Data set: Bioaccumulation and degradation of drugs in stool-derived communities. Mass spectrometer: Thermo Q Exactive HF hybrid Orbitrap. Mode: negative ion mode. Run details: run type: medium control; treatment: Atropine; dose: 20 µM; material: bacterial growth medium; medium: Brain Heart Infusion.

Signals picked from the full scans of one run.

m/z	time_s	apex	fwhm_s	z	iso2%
343.199	156	3.9e5	2	-	-
317.099	156	3.8e5	2	-	-
64.782	156	2.9e5	3	-	-
328.152	156	2.9e5	2	-	-
202.035	156	2.7e5	2	-	-
413.204	156	2.2e5	3	-	-
371.194	156	2.2e5	5	-	-
146.081	156	2.1e5	7	-	-
155.118	156	2.0e5	3	-	-
142.050	156	1.9e5	5	-	-
321.076	156	1.8e5	2	-	-
447.192	157	1.4e6	3	-	-
302.172	157	1.3e6	2	1	-
640.332	157	1.0e6	2	1	-
173.926	157	8.7e5	6	-	-
205.035	157	8.2e5	6	-	-
228.062	157	8.0e5	2	-	-
774.333	157	6.6e5	2	-	-
435.200	157	6.5e5	2	-	-
292.130	157	6.5e5	2	-	-
359.055	157	4.5e5	3	-	-
241.080	157	4.3e5	2	-	-
314.100	157	3.7e5	2	-	-
64.783	157	3.4e5	3	-	-
445.231	157	3.3e5	3	-	-
190.928	157	1.8e5	4	-	-
220.083	157	1.8e5	4	-	-
480.220	157	1.6e5	2	-	-
576.235	157	6.3e5	2	1	-
286.105	157	5.8e5	3	-	-
159.040	157	4.4e5	2	-	-
349.162	157	4.0e5	10	-	-
104.034	157	3.6e5	3	-	-
129.102	157	3.0e5	5	-	-
233.078	157	3.0e5	2	-	-
333.973	157	2.7e5	2	-	-
311.050	157	2.4e5	2	-	-
342.988	157	2.3e5	2	-	-
241.119	157	1.3e5	3	-	-
475.205	157	1.5e6	2	1	-
351.105	157	8.8e5	2	-	-
185.056	157	8.4e5	2	-	-
261.073	157	8.0e5	2	1	-
459.137	157	7.6e5	2	-	-
329.060	157	4.7e5	2	-	-
60.766	157	3.0e5	2	-	-
153.066	157	3.0e5	3	-	-
283.055	157	2.8e5	2	-	-
60.765	157	2.7e5	2	-	-
327.118	157	2.4e5	3	-	-
141.066	157	2.4e5	3	-	-
171.077	157	1.8e5	2	-	-
244.059	157	1.8e5	2	-	-
216.064	157	1.7e5	2	-	-
433.194	158	5.9e5	3	1	-
358.125	158	5.7e5	6	-	-
261.135	158	4.7e5	3	-	-
314.993	158	4.5e5	2	-	-
373.123	158	3.2e5	2	-	-
461.190	158	2.9e5	2	-	-
407.167	158	2.6e5	3	-	-
260.127	158	2.5e5	3	-	-
376.136	158	2.4e5	4	-	-
395.167	158	2.1e5	5	-	-
359.194	158	2.1e5	4	-	-
406.183	158	2.0e5	4	-	-
399.273	158	1.9e5	3	-	-
312.120	158	1.3e5	3	-	-
854.427	158	5.3e5	2	1	-
576.271	158	3.3e5	2	-	-
245.078	158	2.9e5	4	-	-
146.938	158	1.8e5	3	-	-
402.150	158	1.7e5	2	-	-
534.242	158	1.4e5	2	-	-
546.242	158	1.3e5	3	-	-
275.071	159	8.0e5	3	-	-
331.113	159	7.8e5	3	-	-
435.246	159	5.6e5	2	-	-
331.171	159	4.8e5	3	-	-
277.123	159	3.6e5	3	-	-
439.193	159	3.3e5	2	-	-
474.221	159	2.8e5	3	-	-
463.188	159	2.3e5	2	-	-
327.168	159	1.9e5	5	-	-
301.131	159	1.8e5	2	-	-
124.040	159	1.7e5	3	-	-
366.215	159	1.4e5	3	-	-
395.131	159	8.6e5	3	-	-
355.199	159	6.8e5	2	-	-
242.126	159	4.4e5	2	-	-
353.048	159	3.9e5	2	1	-
217.060	159	3.1e5	5	-	-
187.072	159	2.9e5	3	-	-
476.273	159	2.8e5	1	-	-
274.105	159	2.6e5	2	-	-
217.181	159	2.1e5	2	-	-
372.139	159	2.0e5	3	-	-
473.225	159	1.6e5	4	-	-
463.241	159	1.5e5	2	-	-
235.076	160	1.5e6	3	-	-
